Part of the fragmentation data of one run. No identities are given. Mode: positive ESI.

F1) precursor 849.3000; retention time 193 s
205.0475 (100.0) 175.0364 (34.8) 206.0507 (16.9) 439.1369 (15.2) 167.0705 (5.6) 429.1538 (4.3)
137.0601 (3.9) 415.1355 (3.8) 397.1301 (3.7) 399.1444 (3.6) 207.0657 (3.5) 181.0512 (3.5)
391.8114 (3.2) 336.1108 (3.2) 232.0720 (3.2) 642.2874 (3.1) 218.0554 (3.1) 76.0093 (3.1)
430.4850 (3.0) 191.0715 (3.0) 130.0874 (2.9) 369.9237 (2.9) 223.0566 (2.9) 94.0739 (2.8)

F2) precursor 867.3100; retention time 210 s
167.0704 (100.0) 397.1288 (97.2) 181.0497 (83.1) 209.0810 (32.3) 207.0650 (27.6) 398.1325 (22.2)
137.0601 (18.9) 219.0653 (17.0) 173.0599 (16.1) 179.0703 (15.6) 195.0649 (15.3) 233.0808 (15.2)
365.1036 (14.7) 203.0700 (14.4) 385.1292 (13.1) 183.0646 (12.5) 217.0860 (11.9) 151.0755 (11.7)
191.0702 (11.5) 107.0491 (11.5) 235.0969 (11.3) 123.0440 (10.7) 155.0702 (10.6) 234.0878 (10.0)
168.0739 (9.1) 145.0651 (9.0) 177.0548 (8.9) 337.1057 (8.3) 149.0597 (8.2) 182.0529 (8.2)
225.0755 (7.6) 205.0862 (7.5) 153.0550 (7.4) 201.0550 (6.9) 415.1396 (4.5) 175.0751 (4.4)

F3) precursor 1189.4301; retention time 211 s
607.2152 (100.0) 605.1998 (58.6) 606.2026 (42.1) 410.1338 (28.2) 608.2190 (25.4) 408.1194 (12.3)
137.0601 (11.7) 167.0707 (10.6) 395.1108 (4.3) 409.1251 (4.3) 207.0657 (3.9) 411.1385 (3.5)
181.0495 (3.3) 627.1733 (3.0) 343.1166 (2.8) 205.0470 (2.8) 430.6543 (2.8) 316.0049 (2.6)
177.0549 (2.5) 248.8606 (2.4) 124.9580 (2.3) 156.0879 (2.3) 70.8970 (2.1)

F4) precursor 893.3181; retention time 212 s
205.0473 (100.0) 137.0598 (13.5) 167.0699 (10.4) 206.0511 (6.1) 249.0733 (5.5) 177.0547 (4.4)
181.0500 (2.7) 151.0758 (2.7) 131.0491 (2.7) 218.0554 (2.4) 161.0602 (2.3) 121.0282 (2.2)
191.0704 (2.2) 459.1640 (2.2) 203.0700 (2.2) 445.1484 (2.1)

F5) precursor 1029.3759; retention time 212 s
175.0368 (100.0) 205.0472 (21.0) 399.1409 (17.7) 385.1252 (16.0) 219.0633 (14.8) 167.0704 (14.7)
137.0598 (11.1) 181.0491 (7.9) 176.0410 (7.6) 121.0288 (7.5) 207.0655 (7.1) 209.0822 (3.5)
191.0712 (3.4) 649.2291 (3.0) 177.0540 (2.8) 531.0849 (2.3) 846.4357 (2.2) 195.0661 (2.1)
397.1307 (2.1) 369.1340 (2.0) 672.3558 (2.0) 753.9537 (2.0)

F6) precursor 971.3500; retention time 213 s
167.0705 (100.0) 163.0755 (95.9) 175.0368 (88.0) 205.0472 (79.2) 137.0598 (63.4) 191.0702 (60.4)
181.0497 (58.1) 131.0493 (53.7) 161.0602 (26.2) 207.0655 (25.8) 151.0390 (21.8) 121.0283 (21.2)
179.0702 (19.5) 173.0597 (19.3) 417.1540 (16.3) 235.0963 (15.9) 401.1214 (15.5) 209.0808 (14.9)
151.0755 (14.4) 205.0868 (14.0) 217.0854 (12.7) 387.1458 (12.7) 153.0546 (12.7) 233.0815 (12.4)
147.0444 (10.7) 175.0760 (10.6) 357.1348 (7.4) 203.0699 (7.0) 168.0741 (6.8) 195.0653 (6.7)
177.0543 (6.6) 107.0490 (6.5) 193.0857 (6.3) 339.1231 (6.0) 187.0757 (5.9) 149.0598 (5.8)

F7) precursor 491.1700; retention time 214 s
121.0285 (100.0) 353.1391 (30.1) 321.1124 (15.0) 122.0318 (7.6) 354.1427 (7.2) 293.1168 (4.9)
167.0707 (4.8) 322.1168 (4.3) 261.0915 (4.2) 278.0924 (3.8) 227.1279 (3.3) 199.0750 (3.0)
137.0601 (2.9) 306.0876 (2.8) 323.0910 (2.6) 245.1385 (2.5) 307.0948 (2.3) 191.0705 (2.2)
189.1122 (2.2) 289.0855 (2.1) 303.1021 (2.1)

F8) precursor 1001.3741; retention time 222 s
163.0756 (100.0) 167.0705 (80.4) 131.0493 (55.1) 181.0498 (49.0) 191.0704 (45.5) 137.0599 (40.6)
209.0811 (27.9) 151.0391 (21.7) 161.0598 (19.7) 417.1560 (16.0) 173.0600 (15.2) 205.0861 (14.4)
177.0544 (13.7) 151.0757 (13.3) 205.0475 (12.9) 149.0600 (12.0) 181.0856 (11.5) 339.1212 (11.0)
207.0656 (11.0) 203.0707 (10.8) 103.0542 (10.5) 217.0869 (9.7) 233.0807 (9.7) 179.0699 (8.8)
193.0865 (8.4) 357.1344 (8.2) 313.1055 (8.2) 107.0494 (7.8) 235.0964 (7.4) 147.0441 (6.9)
387.1443 (6.9) 297.1121 (6.8) 195.0655 (6.8) 168.0740 (6.4) 340.1295 (6.4) 307.0960 (6.3)

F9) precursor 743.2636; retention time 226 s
153.0548 (100.0) 323.0913 (94.7) 355.1179 (77.4) 137.0598 (31.0) 205.0475 (25.7) 295.0959 (24.6)
324.0955 (20.3) 121.0286 (19.4) 245.0815 (18.3) 167.0705 (16.3) 267.1012 (16.3) 356.1214 (16.2)
111.0441 (15.1) 307.0957 (14.1) 340.1299 (13.6) 125.0599 (13.0) 327.1220 (12.6) 325.1065 (11.9)
309.1118 (11.4) 310.1176 (11.3) 339.1226 (11.1) 277.0850 (11.0) 265.0857 (10.0) 297.1118 (9.4)
55.0184 (9.2) 283.0963 (9.1) 337.1059 (8.7) 175.0755 (8.6) 191.0704 (8.5) 252.0778 (8.3)
280.0721 (8.3) 161.0601 (8.3) 249.0917 (8.2) 353.2305 (7.9) 110.0363 (7.6) 203.0692 (7.3)

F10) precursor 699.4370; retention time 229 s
369.1944 (100.0) 370.1979 (18.4) 229.0748 (17.3) 387.2058 (15.1) 353.2306 (12.6) 351.1824 (9.9)
333.1729 (7.5) 269.1059 (6.8) 247.0855 (5.4) 121.0285 (4.6) 173.1174 (3.6) 354.2336 (3.5)
368.2144 (2.7) 388.2086 (2.7) 367.2126 (2.5) 349.1994 (2.2)

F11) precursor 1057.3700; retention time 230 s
205.0474 (100.0) 175.0366 (47.3) 375.2110 (36.6) 207.0654 (20.4) 167.0708 (19.1) 137.0597 (16.5)
427.1384 (8.1) 206.0509 (7.7) 191.0705 (6.9) 121.0288 (6.9) 369.1958 (6.8) 415.1395 (6.2)
429.1501 (6.2) 179.0703 (5.6) 161.0598 (5.4) 679.2466 (5.3) 177.0528 (5.1) 209.0810 (5.1)
331.1193 (4.9) 353.2305 (4.9) 383.1588 (4.5) 188.8402 (4.4) 71.9203 (3.8) 209.2383 (3.7)

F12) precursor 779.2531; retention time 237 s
181.0497 (100.0) 167.0704 (65.3) 397.1284 (59.0) 121.0285 (54.2) 365.1024 (38.8) 385.1292 (20.2)
233.0809 (17.2) 235.0969 (16.8) 415.1393 (16.1) 398.1329 (15.1) 173.0598 (13.1) 245.0812 (12.0)
107.0492 (11.2) 366.1062 (10.6) 137.0598 (10.4) 337.1064 (9.8) 387.1436 (9.5) 182.0532 (9.3)
322.0826 (9.1) 205.0861 (7.9) 168.0737 (7.2) 201.0549 (6.9) 195.0650 (6.3) 277.0855 (6.0)
353.1028 (6.0) 369.1328 (6.0) 225.0756 (5.9) 641.2229 (5.8) 207.0654 (5.5) 177.0549 (5.4)
145.0651 (5.2) 416.1450 (5.2) 191.0704 (5.2) 131.0493 (5.0) 122.0320 (4.7) 208.0724 (4.6)

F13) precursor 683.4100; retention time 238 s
353.1730 (100.0) 351.2146 (72.9) 353.2295 (34.0) 352.2179 (22.5) 354.1763 (18.8) 349.1991 (10.3)
350.2019 (7.0) 297.1846 (6.4) 354.2332 (6.1) 317.2100 (5.4) 315.1951 (4.1) 331.1898 (3.8)
313.1787 (3.8) 333.2037 (3.4) 298.1875 (3.1) 299.1968 (3.1) 355.1191 (2.6) 316.1994 (2.4)
355.1893 (2.3) 121.0287 (2.0)

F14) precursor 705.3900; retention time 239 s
373.1989 (100.0) 374.2022 (50.6) 355.1881 (41.4) 375.2126 (30.0) 337.1770 (17.7) 353.1728 (14.7)
356.1916 (13.6) 355.2446 (11.1) 375.1558 (10.5) 353.2296 (6.3) 331.1903 (5.8) 349.1981 (5.6)
121.0281 (5.5) 376.2130 (5.3) 351.2150 (5.2) 354.1764 (4.7) 354.2339 (4.2) 323.1834 (4.1)
313.1788 (3.8) 137.0597 (3.7) 338.1818 (3.7) 167.0701 (3.7) 311.1973 (3.7) 377.2300 (3.3)
167.1068 (3.2) 297.1831 (3.0) 151.0762 (2.6) 356.2442 (2.4)

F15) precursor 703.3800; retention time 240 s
373.1989 (100.0) 374.2023 (20.8) 355.1881 (13.5) 353.2303 (10.8) 353.1733 (8.2) 371.1830 (7.6)
372.1858 (6.1) 121.0285 (4.4) 313.1790 (4.2) 331.1915 (4.0) 351.2145 (3.3) 354.1765 (3.2)
354.2330 (2.9) 311.1977 (2.8) 137.0596 (2.8)

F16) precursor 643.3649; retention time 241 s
313.1793 (100.0) 185.0962 (38.6) 331.1902 (25.7) 314.1826 (22.3) 203.1068 (10.2) 191.0707 (6.9)
167.0703 (6.7) 267.1742 (6.5) 181.0498 (5.2) 186.0996 (5.1) 332.1935 (4.3) 159.0807 (3.0)
211.1117 (2.9) 197.0960 (2.7) 161.0608 (2.6) 447.3484 (2.3) 211.1326 (2.2)

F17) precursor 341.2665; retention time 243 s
341.2665 (100.0) 289.1797 (11.5) 137.0598 (10.5) 307.1896 (9.2) 95.0856 (8.5) 93.0699 (8.2)
107.0856 (8.0) 81.0701 (7.7) 125.0962 (7.3) 67.0546 (6.8) 105.0700 (6.7) 71.0859 (6.5)
99.0805 (6.4) 151.0754 (6.2) 109.1012 (6.0) 123.0805 (6.0) 135.0806 (5.2) 79.0544 (5.2)
209.1170 (5.1) 97.1012 (5.0) 121.1012 (4.9) 119.0856 (4.6) 153.0912 (4.1) 97.0649 (4.1)
169.0859 (4.1) 107.0491 (4.0) 95.0493 (3.9) 133.1015 (3.8) 83.0857 (3.8) 121.0648 (3.7)
111.0803 (3.7) 277.1797 (3.7) 181.0497 (3.7) 149.0964 (3.6) 137.0959 (3.6) 71.0495 (3.5)

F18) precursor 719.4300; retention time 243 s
351.2148 (100.0) 353.2299 (74.3) 391.2114 (45.1) 352.2180 (43.9) 367.2106 (18.0) 121.0284 (17.7)
389.1932 (15.2) 390.1925 (13.2) 354.2326 (12.0) 375.2159 (11.1) 349.2007 (10.9) 137.0601 (10.6)
373.1992 (10.3) 167.0700 (10.1) 392.2114 (9.1) 368.2130 (7.9) 229.0747 (5.8) 350.2036 (5.3)
352.1262 (3.7) 351.1229 (3.6) 191.0712 (3.4) 317.2104 (3.4) 293.2101 (2.9) 105.0700 (2.8)
369.2251 (2.8) 131.0495 (2.8) 67.0547 (2.7) 81.0701 (2.7) 353.1362 (2.5) 393.2282 (2.5)
193.0875 (2.5) 161.0601 (2.4) 390.2355 (2.4) 320.0987 (2.4) 109.1011 (2.4) 122.0317 (2.2)

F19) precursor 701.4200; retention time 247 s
353.2302 (100.0) 373.1984 (96.5) 351.2154 (63.6) 371.1815 (43.2) 369.1938 (29.7) 370.1969 (29.6)
229.0749 (26.0) 387.2077 (22.5) 374.2014 (22.0) 354.2337 (21.6) 388.2097 (21.6) 352.2199 (17.6)
217.0813 (17.1) 121.0285 (10.8) 349.1996 (9.6) 372.1826 (8.9) 273.1065 (8.7) 247.0862 (7.8)
137.0599 (7.5) 167.0699 (7.0) 285.1013 (7.0) 355.1874 (6.6) 327.1560 (6.2) 375.2132 (6.1)
350.2006 (5.8) 230.0785 (5.2) 267.0900 (5.2) 81.0701 (3.0) 385.1915 (2.5) 173.1168 (2.5)
151.0759 (2.4) 389.2050 (2.4) 191.0700 (2.3) 339.2531 (2.3) 367.1778 (2.1) 95.0492 (2.1)

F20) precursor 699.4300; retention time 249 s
369.1940 (100.0) 387.2058 (64.6) 229.0749 (20.8) 353.2305 (20.2) 370.1973 (19.8) 388.2093 (12.5)
351.1826 (10.1) 351.2151 (7.7) 354.2336 (7.7) 247.0853 (7.1) 371.1817 (6.2) 333.1729 (4.6)
410.2221 (3.6) 349.2002 (3.2) 258.0773 (3.1) 173.1172 (3.1) 121.0281 (3.0) 137.0598 (2.9)
211.0644 (2.5) 257.0690 (2.5) 352.1861 (2.4) 167.0695 (2.2)

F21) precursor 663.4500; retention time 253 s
353.2303 (100.0) 333.2037 (72.6) 354.2340 (20.2) 334.2070 (14.1) 351.2151 (6.7) 335.2187 (6.6)
331.1883 (4.0) 352.2177 (3.4) 379.2479 (3.4) 347.1852 (3.3) 307.1879 (2.4) 349.1988 (2.1)
313.1787 (2.0)

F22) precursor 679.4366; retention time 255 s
353.2302 (100.0) 349.1996 (57.3) 354.2336 (29.0) 173.1173 (24.3) 347.1830 (10.6) 155.1069 (9.0)
350.2025 (8.0) 348.1857 (7.4) 109.1011 (6.4) 331.1884 (6.1) 333.2043 (3.9) 383.1497 (3.7)
121.0285 (3.6) 295.2272 (3.6) 67.0548 (3.0) 369.1963 (3.0) 277.2148 (3.0) 351.2152 (2.9)
335.2203 (2.9) 174.1205 (2.7) 125.0961 (2.7) 355.2353 (2.4) 81.0701 (2.4) 107.0857 (2.4)
227.1281 (2.1)

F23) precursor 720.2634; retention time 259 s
335.0912 (100.0) 367.1179 (75.7) 336.0947 (21.6) 368.1212 (15.6) 307.0958 (11.6) 121.0284 (9.7)
289.0864 (9.6) 353.2292 (7.2) 317.0794 (6.5) 389.1938 (5.3) 373.1982 (4.8) 261.0910 (4.4)
349.1992 (4.1) 318.0878 (4.1) 337.1063 (3.9) 137.0597 (3.4) 319.0946 (3.3) 308.1021 (3.3)
167.0705 (3.1) 147.0441 (2.9) 351.1230 (2.6) 278.0939 (2.5) 349.1091 (2.4)

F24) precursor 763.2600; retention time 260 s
181.0495 (100.0) 121.0285 (95.2) 191.0703 (68.7) 167.0704 (66.4) 207.0651 (27.2) 345.0979 (22.9)
173.0597 (14.1) 131.0489 (12.3) 137.0594 (10.5) 233.0811 (10.5) 122.0316 (10.2) 179.0699 (9.7)
209.0812 (6.5) 219.1023 (6.5) 189.0908 (6.2) 337.1077 (6.1) 133.0653 (6.0) 205.0859 (6.0)
235.0965 (5.9) 107.0492 (5.9) 182.0527 (5.8) 397.1275 (5.7) 161.0600 (5.7) 203.0696 (5.4)
177.0550 (5.1) 389.1940 (5.1) 181.0858 (5.0) 105.0335 (4.9) 365.1015 (4.8) 192.0746 (4.7)
407.2410 (4.6) 81.0336 (4.5) 107.0854 (4.5) 227.1273 (4.5) 193.0863 (4.5) 175.0748 (4.5)

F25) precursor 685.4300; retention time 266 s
349.1990 (100.0) 319.2273 (19.4) 347.1838 (18.9) 350.2033 (17.0) 348.1859 (15.0) 315.1954 (13.7)
353.2306 (13.5) 331.1882 (11.1) 351.2150 (10.9) 335.2186 (10.9) 359.2192 (8.3) 273.2210 (7.6)
301.2158 (5.1) 355.1879 (5.0) 333.2044 (5.0) 335.0902 (4.4) 105.0336 (4.2) 107.0856 (4.0)
121.0286 (3.9) 255.2117 (3.8) 320.2301 (3.6) 352.2171 (3.3) 269.1908 (3.3) 349.2691 (3.0)
125.0960 (2.1)

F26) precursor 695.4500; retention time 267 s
359.2197 (100.0) 349.1988 (39.0) 360.2231 (22.7) 323.1970 (10.6) 341.2095 (8.1) 347.1837 (7.4)
350.2015 (6.7) 369.2027 (6.0) 315.1957 (5.4) 348.1852 (5.0) 331.1889 (4.9) 131.0492 (4.7)
357.2040 (4.5) 269.1897 (4.2) 353.2306 (3.4) 189.1118 (3.3) 329.2106 (3.2) 109.1013 (3.1)
351.2143 (3.0) 358.2065 (2.9) 335.2201 (2.8) 324.2025 (2.6)

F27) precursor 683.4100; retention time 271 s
351.2148 (100.0) 349.1993 (97.9) 105.0336 (87.5) 333.2038 (81.4) 373.1990 (39.6) 355.1883 (33.3)
357.2038 (29.5) 350.2024 (27.9) 352.2180 (20.6) 315.1960 (20.5) 107.0491 (17.6) 334.2057 (16.6)
267.0856 (16.6) 353.2305 (14.2) 335.2188 (13.5) 356.1920 (11.3) 223.0947 (10.7) 374.2019 (10.1)
106.0368 (9.5) 127.0393 (7.5) 293.2112 (7.1) 354.2332 (7.0) 221.1160 (6.8) 337.1759 (6.3)
107.0858 (4.4) 125.0963 (4.0) 331.1895 (3.9) 358.2067 (3.6) 317.2106 (3.5) 249.0756 (3.4)
336.2230 (3.4) 269.1892 (3.3) 291.1952 (3.3) 310.1644 (3.2) 81.0701 (3.2) 95.0493 (3.1)

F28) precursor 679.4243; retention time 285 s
335.2192 (100.0) 336.2225 (21.5) 333.2058 (13.1) 367.2090 (5.5) 109.1012 (3.8) 81.0701 (3.6)
287.2003 (3.6) 305.2108 (3.6) 245.0461 (3.4) 349.1464 (2.9) 277.2161 (2.9) 151.0749 (2.7)
67.0546 (2.6) 295.2254 (2.5) 173.1171 (2.5) 121.1009 (2.5) 195.0987 (2.4) 95.0856 (2.3)
93.0699 (2.2) 119.0855 (2.1) 107.0855 (2.1) 179.1066 (2.1)

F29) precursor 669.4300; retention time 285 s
357.2018 (100.0) 335.2191 (27.9) 358.2050 (17.1) 336.2226 (6.8) 217.0815 (6.7) 231.0971 (2.0)

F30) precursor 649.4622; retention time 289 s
337.2348 (100.0) 335.2192 (54.8) 338.2383 (20.9) 336.2226 (16.5) 333.2042 (3.2) 334.2074 (2.7)

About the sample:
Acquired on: Q Exactive
Run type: medium control
Material: bedding
Data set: ONR RatStudy
Tags: Sleep Deprivation
